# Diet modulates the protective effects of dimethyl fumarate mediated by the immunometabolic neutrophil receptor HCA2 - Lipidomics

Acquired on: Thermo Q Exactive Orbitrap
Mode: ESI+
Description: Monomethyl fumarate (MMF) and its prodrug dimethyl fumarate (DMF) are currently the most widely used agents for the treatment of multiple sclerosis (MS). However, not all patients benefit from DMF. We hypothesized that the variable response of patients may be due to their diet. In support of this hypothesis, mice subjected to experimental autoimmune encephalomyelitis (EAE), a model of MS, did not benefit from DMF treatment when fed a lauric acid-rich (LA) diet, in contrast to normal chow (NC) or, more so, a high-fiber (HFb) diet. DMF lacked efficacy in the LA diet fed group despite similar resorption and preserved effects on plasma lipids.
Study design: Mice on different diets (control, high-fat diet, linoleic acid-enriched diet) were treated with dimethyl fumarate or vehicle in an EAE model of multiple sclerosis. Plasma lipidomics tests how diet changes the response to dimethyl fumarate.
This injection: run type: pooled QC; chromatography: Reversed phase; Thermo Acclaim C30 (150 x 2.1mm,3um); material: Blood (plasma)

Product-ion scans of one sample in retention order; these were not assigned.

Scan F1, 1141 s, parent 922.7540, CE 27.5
```text
peak 922.7470 1000
peak 899.0214 118
peak 883.5976 118
peak 802.8727 133
peak 773.1185 118
peak 91.9524 506
peak 70.9305 83
```

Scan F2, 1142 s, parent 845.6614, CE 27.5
```text
peak 845.6567 521
peak 773.5072 256
peak 728.5558 233
peak 484.1539 235
peak 125.0680 165
peak 91.9542 1000
peak 91.9477 670
```

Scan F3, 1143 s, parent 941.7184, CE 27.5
```text
peak 941.7244 754
peak 864.4277 162
peak 685.7662 205
peak 637.4869 183
peak 603.5196 161
peak 317.2101 1000
peak 208.9756 153
peak 112.0059 138
peak 91.9543 239
peak 91.9484 320
```

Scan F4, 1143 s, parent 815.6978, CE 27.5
```text
peak 682.8652 114
peak 580.2995 92
peak 184.0742 1000
peak 149.8993 93
peak 91.9516 468
```

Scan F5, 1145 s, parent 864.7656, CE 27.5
```text
peak 757.7742 552
peak 591.4967 779
peak 572.5010 573
peak 193.1352 640
peak 150.9865 510
peak 95.0861 656
peak 91.9546 862
peak 91.9492 1000
```

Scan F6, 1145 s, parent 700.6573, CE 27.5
```text
peak 700.6613 1000
peak 610.4259 226
peak 237.9315 220
peak 224.8613 224
peak 202.8406 230
peak 149.1096 230
peak 91.9509 350
peak 90.9251 189
```

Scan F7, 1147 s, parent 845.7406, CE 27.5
```text
peak 617.4554 600
peak 595.4778 431
peak 589.4207 426
peak 517.4228 719
peak 495.4410 1000
peak 351.2284 782
peak 109.1022 357
peak 95.0858 446
peak 91.9543 523
peak 91.9485 654
```

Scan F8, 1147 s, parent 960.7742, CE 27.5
```text
peak 879.1063 213
peak 91.9521 1000
```

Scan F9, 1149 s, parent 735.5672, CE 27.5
```text
peak 735.5629 332
peak 707.7888 72
peak 367.2706 104
peak 367.2260 1000
peak 295.7433 61
peak 255.7667 70
peak 183.1697 69
peak 91.9498 242
peak 63.9723 53
peak 60.0921 58
```

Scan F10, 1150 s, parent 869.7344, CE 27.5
```text
peak 802.2355 347
peak 488.2158 349
peak 157.9463 321
peak 100.0144 315
peak 91.9536 1000
peak 63.0262 266
```

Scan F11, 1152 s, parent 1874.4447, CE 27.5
```text
peak 974.7363 614
peak 973.7275 1000
peak 924.7240 265
peak 923.7109 694
peak 669.4844 289
peak 645.4884 309
peak 619.4818 91
peak 571.8529 72
peak 327.2288 67
peak 313.0384 51
```

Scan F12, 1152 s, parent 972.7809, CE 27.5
```text
peak 266.2665 350
peak 219.1756 1000
peak 120.0897 420
peak 105.0702 494
peak 93.0704 351
peak 91.9498 857
peak 91.0548 633
peak 82.0738 358
peak 81.0702 706
peak 79.0547 505
```

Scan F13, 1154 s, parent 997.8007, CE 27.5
```text
peak 667.6085 672
peak 380.4563 462
peak 189.1851 540
peak 91.9546 1000
peak 91.9491 945
peak 69.9741 412
```

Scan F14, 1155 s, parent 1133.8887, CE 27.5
```text
peak 562.4136 100
peak 558.4232 92
peak 423.0114 97
peak 360.8131 93
peak 252.0445 96
peak 236.9283 104
peak 185.0776 118
peak 184.0739 1000
peak 91.9535 296
peak 91.9480 150
```

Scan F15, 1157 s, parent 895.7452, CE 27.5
```text
peak 895.7380 1000
peak 761.7894 160
peak 549.4745 199
peak 319.2252 198
peak 109.1015 152
peak 95.0860 382
peak 91.9486 285
peak 83.0859 161
peak 81.0703 283
peak 67.0546 171
```

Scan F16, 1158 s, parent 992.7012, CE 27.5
```text
peak 924.7065 1000
peak 919.8055 358
peak 677.9234 335
peak 606.7101 352
peak 562.7794 352
peak 91.9489 437
peak 79.0543 306
peak 73.0128 313
```

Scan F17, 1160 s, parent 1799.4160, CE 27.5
```text
peak 924.7295 650
peak 923.7137 1000
peak 897.6998 804
peak 872.3730 448
peak 861.2617 360
peak 853.8027 379
peak 811.0839 379
peak 670.7166 332
peak 297.4207 327
peak 260.8088 305
```

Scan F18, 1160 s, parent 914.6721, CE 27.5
```text
peak 909.0616 481
peak 817.1022 475
peak 783.3531 498
peak 630.2820 436
peak 623.6163 511
peak 603.5286 792
peak 602.5232 1000
peak 546.3517 462
peak 91.9543 877
peak 91.9483 902
```

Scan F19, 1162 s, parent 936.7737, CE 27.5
```text
peak 802.8763 244
peak 433.3376 223
peak 328.3516 196
peak 304.3658 208
peak 194.8728 272
peak 180.8918 217
peak 165.9300 243
peak 91.9502 1000
peak 87.1248 209
```

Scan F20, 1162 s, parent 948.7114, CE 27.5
```text
peak 948.7111 1000
peak 483.2894 277
peak 474.8277 284
peak 427.9778 280
peak 109.1018 346
peak 95.0861 336
peak 93.0699 265
peak 91.9533 889
peak 81.0703 657
peak 67.0547 384
```

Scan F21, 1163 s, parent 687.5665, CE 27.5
```text
peak 669.6998 252
peak 565.7412 261
peak 319.2243 1000
peak 91.9529 747
peak 91.9471 334
peak 83.9976 210
```

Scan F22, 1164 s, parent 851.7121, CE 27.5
```text
peak 532.6484 264
peak 406.5638 270
peak 276.6955 244
peak 253.3615 231
peak 195.3876 239
peak 91.9515 1000
peak 88.3677 248
```

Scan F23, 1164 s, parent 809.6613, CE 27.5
```text
peak 809.6572 323
peak 642.3671 264
peak 635.4014 298
peak 481.8902 317
peak 184.0741 459
peak 177.8292 274
peak 91.9497 1000
peak 73.0271 250
```

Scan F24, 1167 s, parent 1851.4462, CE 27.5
```text
peak 1541.0042 164
peak 950.7286 333
peak 949.7313 1000
peak 924.7235 481
peak 923.7220 985
peak 779.5748 196
peak 669.4883 252
peak 645.4891 432
peak 356.5464 136
peak 264.9525 139
```

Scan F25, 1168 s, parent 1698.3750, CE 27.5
```text
peak 949.7298 1000
peak 821.6651 328
peak 785.9108 225
peak 601.8342 234
peak 555.8907 230
peak 228.5399 161
peak 226.9517 183
peak 201.9414 130
peak 138.3214 128
peak 126.1115 125
```

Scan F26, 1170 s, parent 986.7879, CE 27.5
```text
peak 918.3544 421
peak 815.5323 519
peak 223.9633 413
peak 117.8703 374
peak 92.9416 321
peak 91.9519 1000
peak 79.9278 375
```

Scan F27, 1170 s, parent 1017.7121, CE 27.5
```text
peak 972.0757 64
peak 949.7283 1000
peak 736.3103 61
peak 669.4899 111
peak 645.4861 310
peak 337.2762 99
peak 158.9660 73
peak 105.0711 68
peak 91.9504 475
peak 90.9771 77
```

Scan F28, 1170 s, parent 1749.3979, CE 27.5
```text
peak 1000.7501 685
peak 999.7454 1000
peak 950.7365 559
peak 949.7312 580
peak 618.0615 229
peak 508.6553 254
peak 384.7704 223
peak 192.1647 190
peak 180.6430 142
peak 164.0052 155
```

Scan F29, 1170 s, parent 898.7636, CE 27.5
```text
peak 603.5230 440
peak 121.1022 321
peak 109.1011 382
peak 95.0860 708
peak 93.0706 359
peak 91.9539 1000
peak 91.9479 825
peak 81.0704 562
peak 79.0545 402
peak 69.0703 401
```

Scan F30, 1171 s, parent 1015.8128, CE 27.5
```text
peak 954.2910 232
peak 903.8005 204
peak 780.4279 203
peak 762.8868 201
peak 702.7789 208
peak 408.7482 197
peak 366.1070 220
peak 195.7704 193
peak 91.9512 1000
peak 88.0763 196
```

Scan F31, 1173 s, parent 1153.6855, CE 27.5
```text
peak 949.7109 165
peak 865.2198 182
peak 713.8485 150
peak 606.2097 145
peak 226.9512 246
peak 207.0783 145
peak 165.8858 136
peak 158.9650 1000
peak 91.9516 736
peak 90.9771 985
```

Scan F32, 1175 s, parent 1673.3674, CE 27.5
```text
peak 950.7327 882
peak 949.7281 1000
peak 923.7126 141
peak 670.4954 62
peak 669.4863 86
peak 647.4995 50
peak 646.4934 114
peak 645.4872 285
peak 623.5037 59
peak 621.4907 52
```

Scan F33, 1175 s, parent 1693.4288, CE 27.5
```text
peak 1092.9868 871
peak 944.7708 975
peak 491.4732 1000
peak 482.4944 765
peak 203.8334 607
peak 203.1804 663
```

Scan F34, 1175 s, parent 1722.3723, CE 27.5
```text
peak 999.7388 1000
peak 671.5050 349
peak 660.0899 179
peak 567.8160 199
peak 477.4510 181
peak 372.2326 176
peak 269.5285 156
peak 255.4093 203
peak 213.2246 138
peak 192.2020 126
```

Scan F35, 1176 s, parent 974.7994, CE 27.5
```text
peak 718.4808 116
peak 655.1462 122
peak 646.4819 251
peak 645.4935 149
peak 266.9289 101
peak 263.0815 111
peak 168.9249 107
peak 91.9525 1000
peak 90.0751 105
peak 81.0702 112
```

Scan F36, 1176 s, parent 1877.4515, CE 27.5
```text
peak 1499.6735 1000
peak 506.2530 937
peak 339.6461 770
peak 216.4791 967
peak 203.1060 664
peak 173.3794 651
peak 164.2724 542
peak 153.9565 478
peak 135.5204 650
peak 131.4134 457
```

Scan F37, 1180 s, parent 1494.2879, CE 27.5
```text
peak 771.6501 1000
peak 745.6343 566
peak 571.4753 59
peak 549.4890 59
peak 545.4529 44
peak 543.4373 48
peak 521.4571 50
peak 495.4423 60
peak 489.3940 108
peak 467.4087 92
```

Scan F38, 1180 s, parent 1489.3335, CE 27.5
```text
peak 550.4914 363
peak 549.4902 365
peak 524.4799 353
peak 523.4727 447
peak 522.4594 333
peak 521.4601 525
peak 495.4423 592
peak 493.4221 254
peak 468.4138 417
peak 467.4111 1000
```

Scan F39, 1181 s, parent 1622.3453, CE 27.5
```text
peak 899.7117 1000
peak 873.6998 145
peak 657.3306 79
peak 645.4840 81
peak 619.4684 74
peak 595.4750 97
peak 574.4906 103
peak 573.4910 105
peak 521.4563 104
peak 519.4422 99
```

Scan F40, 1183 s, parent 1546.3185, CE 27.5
```text
peak 823.6822 1000
peak 823.5242 40
peak 797.6659 394
peak 771.6495 205
peak 745.6329 184
peak 623.5068 67
peak 543.4388 98
peak 541.4252 102
peak 521.4600 60
peak 519.4431 90
```

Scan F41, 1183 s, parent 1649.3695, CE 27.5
```text
peak 926.7319 1000
peak 925.7264 971
peak 874.7092 84
peak 873.7036 92
peak 646.4920 112
peak 645.4873 291
peak 623.5088 110
peak 622.4943 99
peak 621.4849 205
peak 599.5060 95
```

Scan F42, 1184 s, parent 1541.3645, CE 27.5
```text
peak 1004.2527 267
peak 852.5376 321
peak 801.0975 290
peak 601.5214 417
peak 523.4716 353
peak 521.4576 826
peak 519.4462 1000
peak 495.4392 556
peak 183.1755 356
peak 109.1019 403
```

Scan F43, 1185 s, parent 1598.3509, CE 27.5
```text
peak 876.7220 286
peak 875.7167 292
peak 850.7070 281
peak 849.6942 105
peak 824.6882 918
peak 823.6817 1000
peak 798.6683 558
peak 797.6669 711
peak 541.4271 175
peak 519.4443 137
```

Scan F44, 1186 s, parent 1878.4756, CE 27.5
```text
peak 1731.2471 77
peak 1702.0859 88
peak 980.3419 79
peak 976.7450 549
peak 975.7430 1000
peak 926.7328 240
peak 925.7266 750
peak 695.5096 102
peak 671.5054 168
peak 645.4890 198
```

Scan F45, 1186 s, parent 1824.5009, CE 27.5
```text
peak 1618.2107 385
peak 1010.4300 328
peak 599.5063 1000
peak 508.0681 301
peak 337.2741 746
peak 269.2261 255
peak 258.1905 288
peak 218.3443 217
peak 133.1840 197
peak 131.0853 242
```

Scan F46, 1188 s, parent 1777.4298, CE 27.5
```text
peak 976.7571 821
peak 975.7458 1000
peak 950.7347 168
peak 949.7396 262
peak 925.7314 256
peak 900.7217 253
peak 899.7190 359
peak 823.6858 158
peak 672.5132 150
peak 481.5181 157
```

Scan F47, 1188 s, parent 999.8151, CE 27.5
```text
peak 547.5270 416
peak 215.1804 429
peak 131.0867 418
peak 121.1015 452
peak 109.1022 443
peak 95.0856 569
peak 91.9539 1000
peak 91.9481 714
peak 81.0701 623
peak 79.0547 424
```

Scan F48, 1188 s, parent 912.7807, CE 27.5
```text
peak 778.9681 118
peak 600.7192 126
peak 474.6992 124
peak 456.3142 105
peak 440.8450 128
peak 360.9615 140
peak 248.9712 115
peak 241.9566 99
peak 171.9332 117
peak 91.9508 1000
```

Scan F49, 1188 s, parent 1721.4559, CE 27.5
```text
peak 996.0797 891
peak 994.3036 923
peak 553.8680 684
peak 547.4722 1000
peak 521.4632 792
peak 372.0194 612
peak 273.9166 766
peak 219.4726 502
peak 163.3530 442
peak 154.2754 425
```

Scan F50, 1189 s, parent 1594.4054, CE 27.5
```text
peak 1237.3103 846
peak 1162.7860 865
peak 880.7410 1000
peak 484.9584 632
peak 450.6565 614
peak 427.7928 760
peak 395.7946 579
peak 368.0173 615
peak 357.8460 614
peak 281.8646 587
```

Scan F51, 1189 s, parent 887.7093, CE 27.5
```text
peak 887.7030 1000
peak 750.9874 162
peak 725.2936 167
peak 643.9346 218
peak 563.2909 191
peak 505.8821 172
peak 444.2869 180
peak 223.2116 170
peak 107.9900 163
peak 91.9521 729
```

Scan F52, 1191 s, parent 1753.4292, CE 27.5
```text
peak 951.7425 175
peak 926.7338 490
peak 925.7252 1000
peak 900.7144 389
peak 899.7094 792
peak 876.7154 218
peak 875.7109 497
peak 850.7057 139
peak 849.6953 357
peak 621.4861 142
```

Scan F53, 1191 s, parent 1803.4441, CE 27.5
```text
peak 976.7468 539
peak 975.7517 942
peak 950.7371 407
peak 949.7234 682
peak 926.7440 1000
peak 926.4499 378
peak 925.7393 813
peak 900.7128 391
peak 899.7188 914
peak 599.5085 357
```

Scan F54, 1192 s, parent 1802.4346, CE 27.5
```text
peak 975.7458 1000
peak 925.7258 378
peak 899.7203 568
peak 807.2429 236
peak 601.5135 292
peak 600.5150 650
peak 599.5069 589
peak 524.9128 229
peak 358.6252 238
peak 337.2682 249
```

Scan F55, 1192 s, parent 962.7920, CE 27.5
```text
peak 748.4777 475
peak 701.1847 597
peak 523.6816 505
peak 445.4906 449
peak 226.8348 504
peak 162.9190 495
peak 139.9597 505
peak 91.9541 996
peak 91.9482 1000
```

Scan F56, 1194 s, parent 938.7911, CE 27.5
```text
peak 302.9701 95
peak 180.4734 117
peak 164.8273 89
peak 113.2716 96
peak 91.9509 1000
```

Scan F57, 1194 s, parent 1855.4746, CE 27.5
```text
peak 1697.6045 135
peak 976.7450 460
peak 975.7440 1000
peak 951.7455 235
peak 925.7384 187
peak 902.7354 156
peak 901.7324 349
peak 671.5061 257
peak 621.4930 172
peak 599.5063 121
```

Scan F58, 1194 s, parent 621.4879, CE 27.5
```text
peak 121.1017 490
peak 107.0861 413
peak 95.0860 728
peak 93.0705 397
peak 91.9536 952
peak 83.0860 549
peak 81.0702 872
peak 71.0859 477
peak 67.0546 1000
peak 57.0704 510
```

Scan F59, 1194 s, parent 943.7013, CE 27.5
```text
peak 904.4885 214
peak 875.7191 1000
peak 274.0083 187
peak 229.8707 196
peak 206.9386 217
peak 184.1951 169
peak 91.9496 682
peak 81.0705 223
peak 78.9558 173
```

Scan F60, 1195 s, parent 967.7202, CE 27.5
```text
peak 945.6055 367
peak 561.6396 372
peak 359.3911 357
peak 225.9311 319
peak 96.9148 311
peak 91.9547 1000
peak 91.9483 657
peak 88.0761 998
```

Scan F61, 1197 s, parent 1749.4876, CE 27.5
```text
peak 1449.1630 49
peak 987.6307 50
peak 601.5209 52
peak 599.5055 1000
peak 597.4920 95
peak 575.5031 113
peak 573.4894 290
peak 263.2383 88
peak 123.1171 68
peak 121.1014 65
```

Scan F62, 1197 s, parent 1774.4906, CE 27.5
```text
peak 1656.2542 212
peak 1373.3888 186
peak 1069.0433 176
peak 1024.5583 202
peak 834.2245 168
peak 599.5035 1000
peak 576.5163 212
peak 575.5095 271
peak 549.4907 384
peak 135.1169 243
```

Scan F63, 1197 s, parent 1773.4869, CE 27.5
```text
peak 1096.9661 392
peak 1020.9128 384
peak 599.5060 1000
peak 584.2314 301
peak 573.4944 349
peak 362.7619 267
peak 184.7248 252
peak 144.2037 170
peak 131.0852 205
```

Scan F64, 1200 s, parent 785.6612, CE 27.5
```text
peak 785.6678 1000
peak 576.6569 185
peak 481.4227 196
peak 184.0743 542
peak 146.8686 172
peak 123.1415 166
peak 91.9526 665
```

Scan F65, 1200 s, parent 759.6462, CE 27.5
```text
peak 759.6529 608
peak 537.4946 134
peak 532.5428 119
peak 263.1637 110
peak 185.0769 161
peak 184.0742 1000
peak 183.1943 102
peak 91.9504 497
peak 86.0969 128
peak 62.9075 104
```

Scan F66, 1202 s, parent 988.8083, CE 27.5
```text
peak 903.7366 486
peak 135.0033 322
peak 99.9159 279
peak 91.9551 688
peak 91.9490 1000
```

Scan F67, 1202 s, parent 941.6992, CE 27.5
```text
peak 741.5906 363
peak 721.4294 360
peak 356.4297 313
peak 262.1849 317
peak 91.9544 1000
peak 91.9481 516
peak 73.0302 231
peak 67.0543 253
```

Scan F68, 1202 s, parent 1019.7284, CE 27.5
```text
peak 956.7654 63
peak 951.7458 1000
peak 951.5765 68
peak 671.5057 78
peak 669.4812 99
peak 647.5018 210
peak 625.5203 70
peak 623.5001 81
peak 91.9543 120
peak 91.9484 98
```

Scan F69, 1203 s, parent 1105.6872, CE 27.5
```text
peak 977.2096 107
peak 901.7232 186
peak 779.3879 122
peak 466.9375 110
peak 243.9464 94
peak 226.9527 208
peak 158.9647 796
peak 91.9516 586
peak 90.9770 1000
```

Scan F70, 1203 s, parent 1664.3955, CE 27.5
```text
peak 1104.3611 908
peak 875.7123 1000
peak 826.7507 702
peak 639.7072 735
peak 597.4876 995
peak 584.4669 814
peak 515.4617 686
peak 492.3214 720
peak 423.4553 624
peak 194.1967 571
```

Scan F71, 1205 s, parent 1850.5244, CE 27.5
```text
peak 1156.0807 358
peak 923.6180 320
peak 685.4406 309
peak 647.5045 586
peak 625.5242 715
peak 601.5234 585
peak 575.5062 1000
peak 339.2917 760
peak 337.2752 323
peak 133.1015 371
```

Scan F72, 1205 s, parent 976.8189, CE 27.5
```text
peak 697.6685 215
peak 91.9514 1000
peak 81.0704 305
peak 78.9784 230
```

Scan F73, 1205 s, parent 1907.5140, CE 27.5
```text
peak 1783.4353 285
peak 1003.7740 278
peak 978.7701 581
peak 977.7648 849
peak 952.7465 312
peak 951.7534 1000
peak 647.5115 257
peak 407.8263 201
peak 267.8500 174
peak 189.6488 148
```

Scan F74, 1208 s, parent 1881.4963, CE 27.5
```text
peak 977.7693 222
peak 952.7613 474
peak 951.7395 1000
peak 669.4832 188
peak 647.5036 375
peak 599.3040 128
peak 489.5802 96
peak 283.4512 105
peak 276.9484 80
peak 203.7146 86
```

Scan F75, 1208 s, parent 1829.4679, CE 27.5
```text
peak 1381.9969 374
peak 926.7297 746
peak 925.7327 1000
peak 547.5696 278
peak 363.3522 252
peak 246.4002 217
peak 213.5354 197
peak 212.2648 195
peak 177.1434 176
peak 132.1095 166
```

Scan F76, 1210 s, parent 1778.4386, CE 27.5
```text
peak 925.7355 1000
peak 875.7172 528
peak 849.6805 349
peak 836.0834 336
peak 579.3486 303
peak 576.5080 576
peak 575.5056 305
peak 351.1234 282
peak 350.6802 292
peak 327.5399 261
```

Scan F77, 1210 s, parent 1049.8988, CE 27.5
```text
peak 821.7996 20
peak 310.3105 33
peak 264.2699 36
peak 184.0739 1000
peak 125.0003 37
peak 91.9558 28
peak 91.9496 126
peak 86.0967 68
peak 81.0705 25
```

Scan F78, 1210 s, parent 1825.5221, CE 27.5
```text
peak 1131.6580 852
peak 1115.7167 717
peak 575.5096 1000
peak 514.6520 608
peak 420.6509 595
peak 144.0385 394
```

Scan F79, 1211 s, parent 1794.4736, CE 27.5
```text
peak 1535.4358 814
peak 1408.8020 834
peak 1065.8029 629
peak 927.7481 820
peak 889.7310 1000
peak 697.0716 596
peak 524.8780 501
peak 482.6834 565
peak 471.7103 491
peak 313.6494 498
```

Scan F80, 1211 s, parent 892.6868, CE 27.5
```text
peak 810.4860 331
peak 636.6938 300
peak 511.9546 310
peak 460.4519 353
peak 359.2805 267
peak 307.3335 257
peak 292.3196 260
peak 91.9536 1000
```

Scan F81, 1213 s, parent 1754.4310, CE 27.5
```text
peak 977.7612 1000
peak 951.7452 222
peak 927.7435 127
peak 901.7289 266
peak 875.7145 173
peak 824.4152 99
peak 799.6803 104
peak 673.5223 156
peak 647.5087 222
peak 477.5346 91
```

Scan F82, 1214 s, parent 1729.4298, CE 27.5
```text
peak 978.7629 624
peak 977.7635 1000
peak 952.7579 448
peak 951.7493 433
peak 927.7452 270
peak 925.7081 211
peak 901.7335 270
peak 840.1239 238
peak 603.5251 244
peak 602.5264 454
```

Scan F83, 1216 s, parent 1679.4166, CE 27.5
```text
peak 928.7487 655
peak 927.7451 717
peak 902.7327 781
peak 901.7284 1000
peak 799.6789 148
peak 645.4862 249
peak 623.5020 152
peak 621.4863 103
peak 597.4896 136
peak 575.5074 101
```

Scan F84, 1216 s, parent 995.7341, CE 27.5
```text
peak 938.9672 91
peak 927.7438 1000
peak 647.5060 86
peak 645.4904 143
peak 623.5067 223
peak 400.2054 76
peak 398.3078 63
peak 163.1630 64
peak 91.9519 658
```

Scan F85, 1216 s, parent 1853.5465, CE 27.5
```text
peak 1329.5392 935
peak 1328.0798 1000
peak 1068.0863 817
peak 603.1092 766
peak 548.9437 725
peak 276.5516 637
peak 268.2188 636
peak 255.4361 630
peak 247.4220 609
peak 200.6716 556
```

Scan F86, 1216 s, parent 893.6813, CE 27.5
```text
peak 825.6976 1000
peak 545.2198 96
peak 263.7991 83
peak 262.1282 92
peak 178.1431 88
peak 95.0861 95
peak 91.9517 427
```

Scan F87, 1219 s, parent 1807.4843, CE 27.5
```text
peak 979.7728 516
peak 978.7729 255
peak 953.7593 907
peak 929.7482 292
peak 928.7433 1000
peak 927.7474 779
peak 902.7388 766
peak 901.7385 616
peak 877.7200 309
peak 623.5090 262
```

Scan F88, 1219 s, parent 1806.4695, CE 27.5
```text
peak 977.7642 228
peak 951.7422 188
peak 927.7398 1000
peak 901.7257 968
peak 647.5026 150
peak 645.4900 153
peak 623.5102 162
peak 602.5259 191
peak 601.5231 193
peak 337.2744 137
```

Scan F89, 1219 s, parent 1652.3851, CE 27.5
```text
peak 901.7283 1000
peak 602.5276 245
peak 577.5161 224
peak 576.5089 357
peak 575.5029 457
peak 574.4923 267
peak 573.4886 240
peak 550.4947 264
peak 549.4877 386
peak 521.4532 212
```

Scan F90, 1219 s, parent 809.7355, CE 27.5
```text
peak 590.4034 292
peak 184.0737 420
peak 163.9446 298
peak 149.8755 337
peak 122.9589 283
peak 91.9494 1000
peak 71.0860 305
peak 59.0608 322
```

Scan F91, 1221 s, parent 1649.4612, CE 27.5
```text
peak 602.5240 501
peak 601.5222 1000
peak 600.5089 340
peak 599.5061 710
peak 576.5074 344
peak 575.5059 935
peak 573.4897 283
peak 549.4895 369
peak 521.4578 245
peak 495.4415 264
```

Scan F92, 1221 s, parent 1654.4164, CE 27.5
```text
peak 904.7461 958
peak 903.7440 1000
peak 878.7325 709
peak 877.7293 736
peak 852.7214 252
peak 851.7127 444
peak 825.7012 228
peak 799.6793 277
peak 623.5009 264
peak 597.4906 178
```

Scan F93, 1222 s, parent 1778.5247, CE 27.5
```text
peak 602.5276 268
peak 601.5208 956
peak 600.5041 163
peak 599.5056 551
peak 576.5119 331
peak 575.5057 1000
peak 339.2919 147
peak 263.2372 197
peak 135.1166 151
peak 123.1167 156
```

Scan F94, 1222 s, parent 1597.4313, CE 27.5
```text
peak 710.7152 329
peak 576.5098 455
peak 575.5104 625
peak 573.4964 527
peak 550.4998 336
peak 549.4902 1000
peak 547.4778 651
peak 523.4742 460
peak 521.4605 433
peak 495.4467 917
```

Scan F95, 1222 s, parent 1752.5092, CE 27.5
```text
peak 601.5201 642
peak 599.5052 634
peak 577.5242 116
peak 576.5034 286
peak 575.5059 1000
peak 573.4940 129
peak 549.4932 142
peak 313.2762 115
peak 263.2379 160
peak 121.1012 136
```

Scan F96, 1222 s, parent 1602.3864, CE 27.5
```text
peak 1029.9980 177
peak 852.7207 871
peak 851.7162 1000
peak 826.7053 263
peak 825.7042 232
peak 799.6751 220
peak 773.6647 246
peak 565.1538 159
peak 481.1441 184
peak 283.7135 151
```

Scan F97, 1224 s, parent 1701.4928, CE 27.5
```text
peak 602.5239 134
peak 601.5214 386
peak 600.5088 165
peak 599.5054 466
peak 576.5082 321
peak 575.5054 1000
peak 573.4901 239
peak 549.4903 281
peak 547.4750 138
peak 263.2379 172
```

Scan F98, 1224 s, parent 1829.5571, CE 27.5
```text
peak 651.5375 128
peak 649.5215 175
peak 602.5244 341
peak 601.5203 1000
peak 599.5057 364
peak 575.5067 186
peak 339.2898 236
peak 337.2753 131
peak 265.2525 124
peak 135.1169 157
```

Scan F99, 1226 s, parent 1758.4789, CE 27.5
```text
peak 904.7473 616
peak 903.7444 1000
peak 878.7317 479
peak 877.7288 848
peak 623.5028 205
peak 621.4872 213
peak 601.5198 103
peak 599.5046 109
peak 597.4878 138
peak 575.5054 92
```

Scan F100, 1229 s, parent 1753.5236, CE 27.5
```text
peak 602.5245 325
peak 601.5212 884
peak 600.5090 327
peak 599.5054 1000
peak 577.5223 95
peak 576.5084 261
peak 575.5057 846
peak 263.2377 206
peak 123.1173 102
peak 121.1016 114
```

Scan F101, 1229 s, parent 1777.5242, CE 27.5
```text
peak 649.5223 186
peak 625.5195 93
peak 623.5080 207
peak 601.5234 144
peak 599.5057 370
peak 577.5213 1000
peak 575.5057 814
peak 573.4935 108
peak 239.2379 97
peak 135.1168 108
```

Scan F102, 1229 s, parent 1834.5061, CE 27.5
```text
peak 980.7806 154
peak 979.7756 354
peak 954.7609 594
peak 953.7610 1000
peak 929.7588 320
peak 928.7490 291
peak 927.7473 404
peak 904.7450 197
peak 903.7437 384
peak 671.5027 226
```

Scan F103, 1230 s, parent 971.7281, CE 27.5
```text
peak 903.7437 1000
peak 903.5708 65
peak 623.5011 164
peak 621.4895 89
peak 601.5186 52
peak 599.5026 45
peak 507.5004 43
peak 153.0448 37
peak 110.0113 40
peak 91.9524 173
```

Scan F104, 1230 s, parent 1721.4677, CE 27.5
```text
peak 1441.8518 173
peak 904.7518 454
peak 903.7424 1000
peak 878.7339 477
peak 877.7306 839
peak 866.7333 365
peak 865.7297 604
peak 839.7077 277
peak 637.7810 168
peak 621.4913 221
```

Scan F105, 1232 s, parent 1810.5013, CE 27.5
```text
peak 955.7725 414
peak 954.7680 540
peak 953.7609 369
peak 929.7590 1000
peak 928.7485 749
peak 927.7435 535
peak 904.7525 310
peak 903.7464 883
peak 878.7325 296
peak 877.7288 326
```

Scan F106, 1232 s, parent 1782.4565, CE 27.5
```text
peak 927.7430 1000
peak 877.7283 371
peak 671.5052 140
peak 603.5297 104
peak 602.5251 194
peak 601.5187 260
peak 600.5090 173
peak 599.5055 265
peak 577.5199 117
peak 576.5110 104
```

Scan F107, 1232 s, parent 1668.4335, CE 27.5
```text
peak 903.7501 399
peak 877.7319 1000
peak 813.6958 480
peak 575.4936 194
peak 450.4905 207
peak 338.9339 214
peak 240.3734 164
peak 216.8069 149
peak 182.8770 188
peak 140.2630 135
```

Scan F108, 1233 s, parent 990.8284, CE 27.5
```text
peak 555.1682 267
peak 304.3082 232
peak 192.0624 175
peak 95.0860 309
peak 91.9528 1000
```

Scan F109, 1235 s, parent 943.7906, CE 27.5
```text
peak 943.7930 1000
peak 813.1040 84
peak 743.6105 198
peak 715.5853 132
peak 687.5493 114
peak 660.5237 89
peak 477.3878 96
peak 449.3622 140
peak 264.2693 162
peak 91.9528 418
```

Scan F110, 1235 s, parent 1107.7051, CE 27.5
```text
peak 937.7675 133
peak 830.0361 161
peak 742.2011 138
peak 488.8749 136
peak 226.9526 235
peak 158.9643 900
peak 91.9551 245
peak 91.9490 360
peak 90.9769 1000
peak 80.0558 127
```

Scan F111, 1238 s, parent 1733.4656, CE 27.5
```text
peak 1568.9666 186
peak 929.7595 268
peak 904.7539 377
peak 903.7433 1000
peak 879.7452 174
peak 878.7411 449
peak 877.7319 417
peak 853.7272 199
peak 852.7147 224
peak 511.5607 128
```

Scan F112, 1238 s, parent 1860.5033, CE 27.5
```text
peak 1148.0427 273
peak 979.7799 460
peak 953.7591 1000
peak 929.7656 690
peak 651.5440 365
peak 604.5355 364
peak 601.5219 277
peak 575.5121 309
peak 340.2921 268
peak 339.2903 324
```

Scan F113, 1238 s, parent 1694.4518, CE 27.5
```text
peak 903.7490 1000
peak 841.4953 395
peak 423.5605 389
peak 340.4556 320
peak 291.3075 293
peak 216.2036 271
peak 120.7911 222
```

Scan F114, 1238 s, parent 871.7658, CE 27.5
```text
peak 239.2355 529
peak 123.1171 605
peak 109.1015 625
peak 97.1014 774
peak 95.0857 1000
peak 91.9538 710
peak 91.9488 822
peak 85.1014 539
peak 81.0700 906
peak 69.0703 641
```

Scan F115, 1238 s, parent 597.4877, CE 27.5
```text
peak 597.4847 454
peak 533.0480 451
peak 257.8454 462
peak 121.1019 552
peak 95.0858 1000
peak 93.0701 501
peak 91.9521 812
peak 81.0701 860
peak 79.0545 453
peak 67.0547 861
```

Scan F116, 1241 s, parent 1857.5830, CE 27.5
```text
peak 1537.1589 1000
peak 1254.7119 908
peak 1079.9711 897
peak 802.7529 816
peak 416.0394 833
peak 359.7139 777
```

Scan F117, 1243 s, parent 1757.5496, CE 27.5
```text
peak 604.5405 137
peak 603.5367 773
peak 601.5206 1000
peak 578.5248 129
peak 577.5210 306
peak 575.5048 672
peak 339.2897 154
peak 265.2533 209
peak 135.1173 114
peak 121.1015 140
```

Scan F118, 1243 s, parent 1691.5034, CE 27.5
```text
peak 880.7469 57
peak 879.7439 1000
peak 834.7566 361
peak 625.5195 46
peak 603.5385 52
peak 601.5220 42
peak 597.4875 131
peak 592.5320 55
peak 575.5054 107
peak 570.5490 61
```
